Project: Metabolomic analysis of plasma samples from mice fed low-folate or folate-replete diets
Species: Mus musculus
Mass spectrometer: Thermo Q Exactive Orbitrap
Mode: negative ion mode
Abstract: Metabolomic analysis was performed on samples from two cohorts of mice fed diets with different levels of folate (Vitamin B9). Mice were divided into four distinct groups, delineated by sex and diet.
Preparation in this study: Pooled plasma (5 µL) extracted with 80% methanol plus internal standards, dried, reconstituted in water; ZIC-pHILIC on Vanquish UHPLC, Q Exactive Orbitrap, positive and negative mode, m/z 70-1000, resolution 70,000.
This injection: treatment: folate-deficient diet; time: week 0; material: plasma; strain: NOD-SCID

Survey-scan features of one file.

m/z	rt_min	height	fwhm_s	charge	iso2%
163.014	17.83	1.7e5	18	-	-
100.002	17.83	1.4e5	17	-	-
102.990	17.83	1.1e5	17	-	-
180.926	17.83	7.0e4	22	-	-
188.930	17.85	3.2e5	12	-	-
277.925	17.85	3.0e5	16	-	-
666.282	17.85	2.4e5	14	2	-
162.905	17.85	2.3e5	6	-	-
208.954	17.85	2.3e5	14	-	-
156.955	17.85	2.0e5	14	-	-
229.022	17.85	1.7e5	17	-	-
362.892	17.85	1.6e5	15	-	-
932.698	17.85	1.5e5	16	-	-
944.027	17.85	1.2e5	28	-	-
82.973	17.85	1.1e5	18	-	-
350.871	17.85	1.0e5	9	-	-
103.413	17.85	8.8e4	14	-	-
335.056	17.85	8.3e4	18	-	-
257.922	17.85	7.9e4	7	-	-
824.761	17.85	6.8e4	14	-	-
74.991	17.85	5.7e4	13	-	-
228.944	17.87	4.9e5	7	-	-
376.907	17.87	4.4e5	18	-	-
269.928	17.87	3.8e5	16	-	-
754.087	17.87	3.2e5	27	-	-
802.741	17.87	2.9e5	27	-	-
732.095	17.87	2.3e5	19	-	-
122.971	17.87	2.1e5	21	-	-
825.230	17.87	1.7e5	17	-	-
983.677	17.87	1.5e5	21	-	-
185.976	17.87	1.4e5	15	-	-
100.987	17.87	1.4e5	7	-	-
402.885	17.87	1.1e5	16	-	-
123.003	17.87	1.0e5	18	-	-
189.007	17.87	8.9e4	21	-	-
200.958	17.87	8.8e4	6	-	-
310.935	17.89	4.9e5	18	-	-
897.709	17.89	4.6e5	25	-	-
295.406	17.89	4.0e5	15	-	-
760.758	17.89	2.5e5	9	-	-
482.872	17.89	2.4e5	16	-	-
633.297	17.89	2.0e5	17	2	-
389.878	17.89	2.0e5	12	-	-
580.314	17.89	2.0e5	14	2	-
878.214	17.89	1.9e5	12	2	-
454.352	17.89	1.9e5	10	-	-
303.910	17.89	1.8e5	17	-	-
114.936	17.89	1.4e5	82	-	-
522.864	17.89	1.4e5	15	-	-
767.753	17.89	1.0e5	24	-	-
401.076	17.89	9.5e4	13	-	-
99.006	17.89	8.4e4	22	-	-
73.978	17.89	7.2e4	17	-	-
864.724	17.91	4.8e5	14	-	-
758.758	17.91	4.5e5	13	-	-
416.900	17.91	3.8e5	17	-	-
480.853	17.91	2.5e5	14	-	-
122.963	17.91	2.4e5	20	-	-
719.266	17.91	2.4e5	15	2	-
190.955	17.91	2.3e5	20	-	-
182.989	17.91	2.1e5	21	-	-
739.262	17.91	2.1e5	20	-	-
296.920	17.91	1.6e5	15	-	-
122.963	17.91	1.6e5	17	-	-
122.931	17.91	1.3e5	14	-	-
246.898	17.91	1.2e5	12	-	-
400.656	17.91	9.9e4	9	-	-
378.887	17.91	9.4e4	13	-	-
83.726	17.91	8.8e4	18	-	-
908.712	17.93	4.8e5	16	-	-
171.961	17.93	2.7e5	18	-	-
91.640	17.93	2.6e5	10	-	-
686.281	17.93	2.5e5	14	-	-
256.927	17.93	2.4e5	20	-	-
860.052	17.93	2.4e5	28	-	-
613.301	17.93	2.3e5	14	-	-
792.245	17.93	2.0e5	12	2	-
164.978	17.93	1.9e5	17	-	-
343.897	17.93	1.7e5	15	-	-
237.933	17.93	1.6e5	16	-	-
79.865	17.93	1.3e5	13	-	-
860.386	17.93	1.3e5	16	-	-
180.971	17.93	1.2e5	14	-	-
384.876	17.93	1.1e5	16	-	-
468.856	17.93	7.7e4	9	-	-
70.313	17.93	6.4e4	14	-	-
526.829	17.95	5.5e5	13	-	-
970.688	17.95	3.9e5	14	-	-
772.250	17.95	3.0e5	12	-	-
560.318	17.95	2.9e5	15	2	-
228.917	17.95	2.4e5	17	-	-
162.951	17.95	2.1e5	15	-	-
654.790	17.95	1.8e5	18	-	-
845.229	17.95	1.4e5	18	-	-
103.414	17.95	1.1e5	9	-	-
191.951	17.95	9.7e4	12	-	-
100.219	17.95	8.8e4	17	-	-
162.947	17.95	7.8e4	6	-	-
334.876	17.97	3.1e5	16	-	-
789.409	17.97	3.0e5	14	-	-
838.063	17.97	2.9e5	23	-	-
950.692	17.97	2.4e5	13	-	-
124.002	17.97	1.2e5	17	-	-
931.194	17.97	1.2e5	9	-	-
73.728	17.97	1.0e5	16	-	-
334.735	17.97	1.0e5	13	-	-
418.866	17.97	8.9e4	14	-	-
134.973	17.99	3.1e5	21	-	-
185.972	17.99	1.5e5	17	-	-
356.905	17.99	1.3e5	18	-	-
707.773	17.99	1.0e5	8	-	-
228.944	18.00	4.3e5	8	-	-
270.929	18.00	2.5e5	20	-	-
772.750	18.00	1.4e5	15	-	-
683.443	18.00	1.2e5	14	-	-
898.210	18.00	1.1e5	14	-	-
372.894	18.00	7.7e4	9	-	-
222.915	18.00	7.4e4	15	-	-
163.016	18.02	1.6e5	23	-	-
122.932	18.02	8.1e4	12	-	-
200.958	18.02	7.2e4	14	-	-
895.373	18.06	1.8e5	6	-	-
966.017	18.08	1.3e5	3	-	-
803.074	18.08	1.1e5	10	-	-
312.011	18.08	7.3e4	10	-	-
134.986	18.10	5.3e4	11	-	-
819.404	18.12	8.6e4	9	-	-
825.398	18.12	6.4e4	12	-	-
873.716	18.12	5.5e4	6	-	-
789.743	18.14	6.8e4	7	-	-
838.728	18.14	5.4e4	6	-	-
604.811	18.16	1.4e5	9	-	-
710.778	18.16	1.1e5	11	-	-
816.742	18.16	1.1e5	8	-	-
836.741	18.16	9.7e4	13	-	-
869.727	18.16	7.3e4	7	-	-
889.723	18.16	7.3e4	12	-	-
317.922	18.16	6.0e4	13	-	-
518.842	18.16	5.0e4	9	-	-
713.439	18.16	4.5e4	6	-	-
360.398	18.16	4.5e4	9	-	-
748.763	18.16	4.3e4	9	-	-
424.887	18.18	2.7e5	13	-	-
359.896	18.18	2.4e5	12	-	-
730.774	18.18	1.4e5	8	-	-
657.794	18.18	1.3e5	9	-	-
763.762	18.18	1.3e5	8	-	-
783.758	18.18	1.2e5	8	-	-
677.792	18.18	9.8e4	11	-	-
571.825	18.18	9.6e4	9	-	-
854.728	18.18	7.2e4	7	-	-
673.770	18.18	7.1e4	11	-	-
762.093	18.18	5.6e4	6	-	-
852.716	18.18	5.4e4	11	-	-
778.760	18.18	4.3e4	6	-	-
278.930	18.20	4.9e5	14	-	-
123.902	18.20	3.3e5	9	-	-
392.882	18.20	2.9e5	11	-	-
252.951	18.20	2.7e5	12	-	-
339.900	18.20	2.3e5	11	-	-
121.030	18.20	2.1e5	94	-	-
808.757	18.20	1.9e5	9	1	-
624.809	18.20	1.3e5	8	-	-
530.851	18.20	1.3e5	12	-	-
551.828	18.20	1.2e5	12	-	-
296.941	18.20	1.2e5	11	-	-
286.917	18.20	9.7e4	11	-	-
669.803	18.20	8.6e4	7	-	-
156.944	18.20	7.3e4	18	-	-
779.735	18.20	6.9e4	7	-	-
620.786	18.20	6.5e4	10	-	-
775.771	18.20	5.9e4	7	-	-
693.766	18.20	5.4e4	11	-	-
596.824	18.22	2.2e5	10	-	-
490.859	18.22	1.8e5	15	-	-
408.856	18.22	1.7e5	10	-	-
914.722	18.22	1.3e5	9	-	-
211.958	18.22	1.0e5	19	-	-
702.792	18.22	9.5e4	7	-	-
726.750	18.22	7.8e4	8	-	-
746.748	18.22	7.0e4	12	-	-
640.783	18.22	6.3e4	11	-	-
828.753	18.22	6.0e4	6	-	-
616.822	18.22	5.8e4	6	-	-
649.808	18.22	5.7e4	7	-	-
799.731	18.22	5.0e4	9	-	-
587.799	18.22	4.9e4	11	-	-
393.384	18.22	4.4e4	6	-	-
510.855	18.22	4.3e4	8	-	-
355.874	18.24	1.0e5	11	-	-
375.870	18.24	9.9e4	8	-	-
351.909	18.24	9.2e4	7	-	-
408.914	18.24	7.6e4	11	-	-
792.783	18.24	7.1e4	7	-	-
543.841	18.24	6.3e4	7	-	-
946.670	18.24	6.2e4	11	-	-
563.839	18.24	5.6e4	7	-	-
722.787	18.24	5.6e4	10	-	-
383.894	18.24	4.5e4	11	-	-
416.843	18.26	4.6e5	14	-	-
522.807	18.26	1.3e5	14	-	-
106.994	18.26	1.3e5	18	-	-
368.921	18.26	1.2e5	8	-	-
628.774	18.26	1.2e5	11	1	-
116.929	18.26	1.1e5	17	-	-
840.706	18.26	1.0e5	11	-	-
145.986	18.26	1.0e5	16	-	-
734.738	18.26	8.6e4	12	-	-
562.801	18.26	8.2e4	13	-	-
236.977	18.26	7.0e4	10	-	-
898.749	18.26	6.8e4	6	-	-
567.803	18.26	6.4e4	11	-	-
580.851	18.26	6.1e4	8	-	-
331.913	18.26	5.3e4	8	-	-
595.786	18.26	4.3e4	6	1	-
668.766	18.26	4.3e4	12	-	-
350.871	18.28	4.4e5	16	-	-
456.835	18.28	2.1e5	16	-	-
196.985	18.28	2.1e5	12	-	-
125.005	18.28	1.9e5	16	-	-
302.949	18.28	1.5e5	10	-	-
474.885	18.28	5.5e4	8	-	-
856.679	18.28	4.8e4	10	-	-
288.896	18.28	4.3e4	12	-	-
262.956	18.30	9.7e4	11	-	-
750.714	18.30	7.5e4	8	-	-
469.825	18.30	4.9e4	10	-	-
644.747	18.32	6.3e4	12	1	35
200.942	18.34	3.0e5	19	-	-
131.013	18.34	2.0e5	13	-	-
472.809	18.34	1.5e5	18	-	-
227.932	18.34	7.5e4	16	-	-
424.830	18.34	6.8e4	10	-	-
660.721	18.34	5.8e4	13	1	-
485.799	18.34	4.9e4	14	-	-
293.904	18.34	4.3e4	16	-	-
477.812	18.34	4.2e4	11	-	-
182.932	18.36	4.7e5	19	-	-
91.022	18.36	3.8e5	6	-	-
366.845	18.36	3.2e5	35	-	-
432.817	18.36	2.8e5	34	1	18
538.781	18.36	1.2e5	17	-	-
554.756	18.36	1.0e5	27	-	-
578.775	18.36	7.0e4	12	-	-
594.749	18.36	6.8e4	24	-	-
230.931	18.36	6.5e4	16	-	-
180.933	18.36	6.0e4	18	-	-
782.662	18.36	5.7e4	13	1	34
766.688	18.36	5.6e4	8	-	-
158.950	18.36	4.7e4	17	-	-
161.960	18.36	4.6e4	14	-	-
326.852	18.38	5.6e5	28	1	18
206.912	18.38	1.7e5	18	-	-
125.900	18.38	1.4e5	81	-	-
246.904	18.38	1.2e5	19	-	-
368.843	18.38	6.2e4	24	-	-
164.959	18.38	5.7e4	13	-	-
352.869	18.38	4.9e4	17	-	-
194.909	18.40	1.2e5	14	-	-
312.876	18.40	7.4e4	19	-	-
676.697	18.40	5.4e4	22	-	-
798.636	18.40	4.4e4	22	-	-
448.791	18.42	2.3e5	27	1	27
488.783	18.42	1.2e5	28	-	-
278.852	18.42	1.2e5	17	-	-
97.984	18.42	1.1e5	15	-	-
692.670	18.42	4.6e4	17	-	-
342.826	18.44	4.4e5	21	1	25
222.924	18.44	3.9e5	13	-	-
123.902	18.44	3.9e5	27	-	-
382.819	18.44	2.8e5	24	-	-
464.765	18.44	1.9e5	22	-	-
504.757	18.44	1.1e5	22	-	-
156.914	18.44	1.0e5	15	-	-
570.730	18.44	9.7e4	21	-	-
520.731	18.44	8.2e4	17	-	-
586.704	18.44	7.4e4	18	-	-
384.817	18.44	7.2e4	23	-	-
320.844	18.44	6.8e4	16	-	-
224.923	18.44	6.0e4	12	-	-
243.905	18.44	5.4e4	16	-	-
610.724	18.44	5.1e4	22	-	-
141.974	18.44	4.7e4	16	-	-
416.765	18.44	4.5e4	13	-	-
358.800	18.46	2.8e5	16	-	-
292.828	18.46	2.2e5	13	-	-
216.916	18.46	1.7e5	15	-	-
74.968	18.46	1.4e5	16	-	-
172.926	18.46	1.2e5	13	-	-
480.738	18.46	1.1e5	18	-	-
200.904	18.46	9.4e4	13	-	-
360.798	18.46	8.4e4	15	-	-
336.818	18.46	6.4e4	13	-	-
490.781	18.46	4.3e4	24	-	-
830.583	18.46	4.3e4	16	-	-
398.793	18.48	1.9e5	19	-	-
414.767	18.48	1.0e5	16	-	-
294.826	18.48	8.1e4	11	-	-
466.763	18.48	5.8e4	21	-	-
482.736	18.48	5.5e4	15	-	-
374.774	18.50	9.2e4	12	-	-
400.791	18.50	6.4e4	18	-	-
496.712	18.50	5.6e4	15	-	-
602.677	18.50	5.5e4	15	-	-
154.063	18.58	4.8e4	50	-	-
114.936	18.89	7.0e4	6	-	-
100.986	18.91	3.3e5	10	-	-
143.108	18.91	1.9e5	11	-	-
262.904	18.97	5.2e4	36	-	-
139.007	18.99	1.4e5	33	-	-
158.909	19.01	4.3e4	44	-	-
94.993	19.07	2.4e5	10	-	-
156.909	19.07	1.2e5	45	-	-
114.936	19.07	7.7e4	10	-	-
123.902	19.21	2.4e5	10	-	-
123.902	19.43	2.4e5	13	-	-
123.902	19.51	2.2e5	9	-	-
125.900	19.55	9.3e4	15	-	-
114.936	19.59	7.6e4	5	-	-
123.902	19.66	2.2e5	5	-	-
123.902	19.72	2.1e5	11	-	-
114.936	19.76	7.7e4	9	-	-
114.936	19.90	8.2e4	7	-	-
